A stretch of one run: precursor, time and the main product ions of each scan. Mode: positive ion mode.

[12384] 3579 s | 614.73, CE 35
m/e,Abund
443.169,999
597.314,466
503.753,306
453.138,262
569.162,214
480.667,205
570.288,171
489.144,169
579.378,166
469.441,163
565.582,157
225.157,149
516.223,142
596.341,138
362.231,133
307.697,128
605.407,127
424.360,109
420.403,105
521.370,100
233.194,100
279.991,71

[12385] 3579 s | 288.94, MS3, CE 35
m/e,Abund
225.121,999
242.844,551

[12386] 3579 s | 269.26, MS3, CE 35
m/e,Abund
213.182,999
212.060,164
96.672,31
253.087,21

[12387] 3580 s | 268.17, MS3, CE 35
m/e,Abund
212.117,999
252.001,51
183.996,23

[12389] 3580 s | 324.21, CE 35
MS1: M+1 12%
m/e,Abund
268.135,999
212.117,24

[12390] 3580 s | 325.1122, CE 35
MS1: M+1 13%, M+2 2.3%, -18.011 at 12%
m/e,Abund
269.254,999
290.114,935
270.211,481
268.326,279
308.288,215
298.112,209
235.864,153
215.264,114
192.768,111
294.920,106
291.110,104
187.898,99
254.001,85
189.240,68
237.219,60
240.205,57
135.910,54
248.280,51
264.123,35
152.031,34
162.945,31
134.988,29

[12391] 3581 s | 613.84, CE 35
m/e,Abund
595.450,999
468.347,417
539.291,411
596.379,402
373.108,326
387.268,293
417.010,212
258.055,212
328.155,196
577.638,173
437.331,163
599.051,158
497.312,139
177.831,124
553.722,119
597.377,115
487.083,106
560.787,103
312.126,99
377.794,99
420.242,97
581.293,97

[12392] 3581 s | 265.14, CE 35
m/e,Abund
247.149,999
229.181,151
205.045,116
235.192,85
170.908,63
187.174,57
195.139,54
249.757,46
121.063,44
191.159,44
145.039,42
146.846,39
153.011,37
207.224,32
208.897,28
151.137,28
136.874,25
203.077,23
123.105,21

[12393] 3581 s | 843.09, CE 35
m/e,Abund
825.993,999
477.443,739
555.524,389
655.736,306
824.221,145
527.570,143

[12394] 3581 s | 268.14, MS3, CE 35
m/e,Abund
212.032,999
252.222,63
184.082,25

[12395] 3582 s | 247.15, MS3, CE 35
m/e,Abund
219.140,999
203.129,427
228.958,420
173.244,386
163.131,305
175.147,181
189.082,169
119.136,156
135.165,139
170.925,137
183.258,107
201.101,99
176.887,99

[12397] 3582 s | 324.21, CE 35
m/e,Abund
268.141,999
306.166,26

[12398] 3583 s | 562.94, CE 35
m/e,Abund
545.376,999
402.234,796
544.550,674
472.704,647
251.232,589
378.360,523
474.400,496
546.196,437
540.187,387
530.420,376
509.117,371
418.733,363
527.253,326
473.355,293
353.183,258
450.348,223
437.322,198
520.259,189
410.319,170
344.775,146
451.324,126
341.197,104

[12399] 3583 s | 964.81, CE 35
m/e,Abund
833.665,999
747.812,622
860.591,226

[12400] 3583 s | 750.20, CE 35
m/e,Abund
629.592,999
591.349,463
205.737,398

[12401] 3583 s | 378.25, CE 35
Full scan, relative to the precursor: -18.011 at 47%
m/e,Abund
360.200,999
361.131,188
318.344,151
289.193,128
242.075,119
291.231,115
259.026,104
249.080,103
194.943,101
155.153,98
369.120,91
332.193,90
161.164,88
369.765,82
314.142,77
153.150,70
347.159,59
246.218,54
339.123,52
144.982,50
336.070,47
131.110,45

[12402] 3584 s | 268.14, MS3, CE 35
m/e,Abund
212.028,999
252.305,95
109.301,38

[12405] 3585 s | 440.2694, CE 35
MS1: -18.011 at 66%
m/e,Abund
422.303,999
423.185,656
350.331,641
254.206,440
431.498,340
199.074,311
379.809,271
404.404,267
142.117,204
381.447,199
279.117,199
178.012,188
239.076,188
339.773,182
165.182,149
174.803,149
351.670,136
296.172,133
275.307,123
365.671,113
409.164,108
295.304,86

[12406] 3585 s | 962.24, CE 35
m/e,Abund
918.154,999
279.082,437

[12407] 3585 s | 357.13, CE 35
m/e,Abund
339.120,999
321.220,573
327.385,53
289.181,46
279.004,39
239.910,37
340.686,32
122.886,32
304.299,26
329.071,25
330.036,22
269.100,21

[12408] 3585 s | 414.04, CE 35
m/e,Abund
323.973,999
293.919,535
396.297,354
395.259,337
325.121,325
184.874,213
271.145,178
393.195,170
327.294,149
351.169,144
296.275,125
121.080,121
305.962,113
377.880,68
297.847,52
298.951,48
369.004,32

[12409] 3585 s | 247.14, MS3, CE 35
m/e,Abund
229.127,999
219.180,924
162.992,490
192.327,357
135.143,355
187.281,343
201.316,336
189.170,334
211.142,290
191.166,276
173.246,263
159.205,233
217.272,209
174.979,201
155.003,169
159.996,164
203.096,136
180.986,135
111.170,128
205.262,128
137.279,127
156.990,115

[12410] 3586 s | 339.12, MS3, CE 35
m/e,Abund
321.247,999
303.679,89
178.881,55
307.162,49
248.938,35
165.155,32

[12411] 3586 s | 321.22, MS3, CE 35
m/e,Abund
289.295,999
306.214,660
293.321,257
261.308,174
235.152,43

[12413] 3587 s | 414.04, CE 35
m/e,Abund
395.226,999
323.975,782
297.277,293
182.092,284
339.383,256
396.220,158
397.152,155
369.028,151
224.849,121
369.842,120
291.335,113
154.987,101
191.777,101
281.337,86
268.321,81
266.119,76
352.382,73
358.989,56
379.370,52
227.256,43
356.380,36
267.151,30

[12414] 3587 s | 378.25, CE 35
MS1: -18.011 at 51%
m/e,Abund
360.162,999
361.185,466
369.255,346
328.947,298
218.261,245
193.236,221
343.178,213
161.168,208
288.805,172
211.229,166
331.784,160
225.105,124
317.922,106
247.221,100
324.928,100
263.162,99
337.203,95
308.952,91
151.029,91
222.270,89
122.916,87
177.219,87

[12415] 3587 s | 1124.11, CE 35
m/e,Abund
516.303,999
510.706,915
623.171,889
1014.936,707
928.675,582
643.094,372

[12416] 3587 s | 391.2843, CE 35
m/e,Abund
374.369,999
149.035,562
279.887,519
375.441,490
261.733,459
302.180,388
356.938,293
359.364,215
256.915,212
382.955,202
278.941,176
329.071,136
364.141,133
239.234,131
168.995,118
362.253,107
233.139,98
330.996,91
349.150,81
248.126,74
174.856,71
125.039,68

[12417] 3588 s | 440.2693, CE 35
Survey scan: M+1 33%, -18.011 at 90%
m/e,Abund
422.067,999
349.944,426
387.169,353
371.799,255
431.261,199
352.342,199
365.805,193
405.253,187
394.487,177
215.122,174
353.340,164
333.364,155
245.059,151
404.211,137
213.032,93
366.928,87
299.136,55
293.289,49
160.950,43

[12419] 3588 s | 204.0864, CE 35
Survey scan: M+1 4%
m/e,Abund
167.991,999
113.973,661
186.077,343
137.977,323
126.007,238
95.953,205
156.004,200
143.932,175
149.940,79
126.938,22

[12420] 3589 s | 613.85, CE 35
m/e,Abund
596.498,999
568.159,544
475.259,521
443.193,486
433.306,416
523.362,390
524.401,385
578.230,380
468.331,375
555.171,372
504.312,355
450.363,272
595.484,259
566.954,238
571.345,177
448.794,170
353.139,164
577.270,150
499.081,147
508.305,109
581.217,108
274.939,102

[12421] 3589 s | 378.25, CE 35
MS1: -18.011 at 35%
m/e,Abund
360.021,999
288.245,356
318.188,334
361.069,325
343.208,244
171.157,169
302.186,169
342.187,148
147.162,148
145.064,139
119.089,121
273.191,118
256.183,112
216.952,107
225.083,107
332.144,83
161.827,78
262.202,73
274.878,66
347.278,62
135.053,61
252.156,60

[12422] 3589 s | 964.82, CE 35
m/e,Abund
561.312,999
436.968,562
440.960,444

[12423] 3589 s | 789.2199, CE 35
m/e,Abund
642.376,999
624.414,413
643.408,250
599.424,194
729.243,178
625.759,154
744.627,153
476.676,134
587.597,120
753.068,114
771.038,83
347.311,50
645.880,41
670.600,38

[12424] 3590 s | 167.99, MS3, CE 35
m/e,Abund
109.895,999
150.040,796
126.026,462
137.959,316
121.932,114
127.031,93
140.138,56
99.094,32
123.802,24

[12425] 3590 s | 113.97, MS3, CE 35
m/e,Abund
95.849,999

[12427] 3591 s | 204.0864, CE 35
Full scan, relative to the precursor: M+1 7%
m/e,Abund
167.906,999
113.878,696
138.009,311
186.077,274
95.916,193
125.932,185
155.973,177
143.995,163
150.002,97
126.995,51

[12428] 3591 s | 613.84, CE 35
m/e,Abund
387.454,999
269.106,553
596.461,514
357.155,378
569.605,291
595.198,291
420.398,275
553.893,168
577.500,116
415.745,77

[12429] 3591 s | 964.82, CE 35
m/e,Abund
687.151,999
775.529,735
891.604,683
741.871,577
926.053,463

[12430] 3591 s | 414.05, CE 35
m/e,Abund
395.184,999
324.132,981
325.241,778
294.249,641
396.131,529
319.281,294
186.985,210
377.386,148
254.894,126
335.321,112
333.105,87
368.313,87
237.994,80
199.070,61
354.969,54

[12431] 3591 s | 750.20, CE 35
m/e,Abund
695.800,999
732.381,461

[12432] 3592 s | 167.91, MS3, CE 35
m/e,Abund
109.971,999
149.973,430
126.055,380
137.858,356
122.164,88
123.987,87
127.047,71
125.392,70

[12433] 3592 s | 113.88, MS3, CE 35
m/e,Abund
95.915,999

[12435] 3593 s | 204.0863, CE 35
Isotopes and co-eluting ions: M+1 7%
m/e,Abund
167.931,999
113.968,493
186.022,295
137.941,179
125.919,172
155.954,142
143.964,105
95.921,100
150.027,68
126.968,31
122.155,22

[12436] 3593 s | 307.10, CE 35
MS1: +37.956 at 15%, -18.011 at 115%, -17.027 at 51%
m/e,Abund
288.969,999
144.936,658
270.970,247
260.922,218
229.200,161
298.183,159
253.276,90
217.062,90
279.188,87
287.977,85
233.136,81
204.843,78
177.005,75
213.017,67
198.790,59
126.854,59
265.220,58
255.294,57
263.210,48
225.053,44
182.083,41
206.965,38

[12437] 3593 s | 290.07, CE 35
m/e,Abund
200.118,999
281.054,169
272.175,45
226.957,35
244.061,20
191.087,20

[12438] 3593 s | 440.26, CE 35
m/e,Abund
422.288,999
420.238,285
421.675,257
314.274,187
357.205,183
243.281,159
404.938,155
410.947,154
247.068,150
148.173,147
410.108,145
169.194,145
279.240,132
395.826,132
431.252,126
224.071,126
255.167,116
142.987,110
128.078,106
280.982,98
265.113,96
162.002,87

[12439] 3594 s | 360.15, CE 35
m/e,Abund
325.031,999
342.220,503
341.375,285
343.124,226
289.276,208
324.264,203
270.234,177
271.307,160
332.407,139
311.265,101
314.065,91
315.147,71
304.305,62
162.888,52
287.734,49
151.029,45
272.189,45
275.239,45
269.209,42
258.899,40
142.123,38
135.045,38

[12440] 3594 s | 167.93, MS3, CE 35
m/e,Abund
125.992,999
149.903,673
109.956,658
137.869,352
127.013,90
124.700,73
121.889,39
140.176,28

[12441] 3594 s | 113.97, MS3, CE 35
m/e,Abund
95.942,999

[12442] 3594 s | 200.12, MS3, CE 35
m/e,Abund
191.040,999
154.952,232
170.027,228
182.147,113
161.076,66
146.032,29

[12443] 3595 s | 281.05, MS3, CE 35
m/e,Abund
200.159,999
272.296,494
191.226,130
199.010,85

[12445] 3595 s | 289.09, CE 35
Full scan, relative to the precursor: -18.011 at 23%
m/e,Abund
271.227,999
126.958,582
253.194,260
280.098,126
231.130,63
229.094,54
144.868,49
211.149,47
110.856,42
224.886,36
245.116,36
261.272,33
235.207,29
247.030,27
187.169,27
205.122,23
97.083,20
163.098,20

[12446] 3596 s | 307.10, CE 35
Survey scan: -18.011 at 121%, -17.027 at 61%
m/e,Abund
289.167,999
144.997,501
270.963,455
261.193,145
229.068,110
288.353,79
243.159,70
177.180,66
290.063,63
135.115,50
251.194,45
211.043,42
205.013,35
209.260,34
241.010,33
197.242,32
180.955,31
265.983,30
275.902,27
225.105,27
167.035,26
219.183,26

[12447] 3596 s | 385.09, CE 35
m/e,Abund
367.097,999
294.950,372
276.998,251
325.029,215
128.962,120
264.942,105
377.060,68
285.291,65
268.013,62
267.127,60
282.870,59
299.283,53
239.207,52
233.034,48
309.253,40
318.666,40
278.041,39
349.156,39
189.182,37
307.346,30
327.196,30
247.157,27

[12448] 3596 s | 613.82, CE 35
m/e,Abund
568.757,999
409.117,797
452.665,520
553.018,216
398.959,180
451.456,80

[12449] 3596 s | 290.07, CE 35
m/e,Abund
200.007,999
281.180,104
272.097,46
244.302,41
273.069,32
191.052,20

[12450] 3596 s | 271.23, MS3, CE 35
m/e,Abund
252.981,999
153.149,873
127.048,799
207.406,556
225.332,343
204.933,252

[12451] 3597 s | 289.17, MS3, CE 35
m/e,Abund
271.083,999
247.006,558
261.033,517
186.899,497
245.106,449
202.901,305
262.529,244
241.303,161

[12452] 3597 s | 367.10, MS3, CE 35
m/e,Abund
349.161,999
235.855,123
251.201,111
337.091,85
132.196,69
318.856,51
236.999,46
256.630,34

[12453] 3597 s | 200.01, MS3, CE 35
m/e,Abund
191.041,999
154.919,268
170.035,222
181.996,104
161.122,45
146.013,27
175.917,23

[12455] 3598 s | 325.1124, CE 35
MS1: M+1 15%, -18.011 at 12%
m/e,Abund
288.840,999
269.236,705
268.169,656
307.214,234
270.726,179
162.890,143
253.038,79
145.049,68
259.036,65
258.282,60
234.989,45
271.339,37
265.298,36
126.983,36
288.181,33
246.925,29
198.945,29
240.999,27
278.908,27
108.942,26
211.852,26
283.140,23

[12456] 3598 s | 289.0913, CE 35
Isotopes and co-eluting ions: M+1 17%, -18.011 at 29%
m/e,Abund
271.062,999
126.945,407
253.137,241
223.142,157
279.919,100
169.015,73
242.165,71
257.957,66
180.961,49
199.094,43
97.001,36
272.056,34
243.178,34
201.061,33
261.302,33
241.026,31
265.766,29
245.138,29
225.040,28
151.091,26
235.120,22
200.171,22

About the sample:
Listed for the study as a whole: food metagenome, blank sample
MS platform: LTQ-FT (Thermo Fisher Scientific)
Sample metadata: organism: food metagenome; food: Honey
Project: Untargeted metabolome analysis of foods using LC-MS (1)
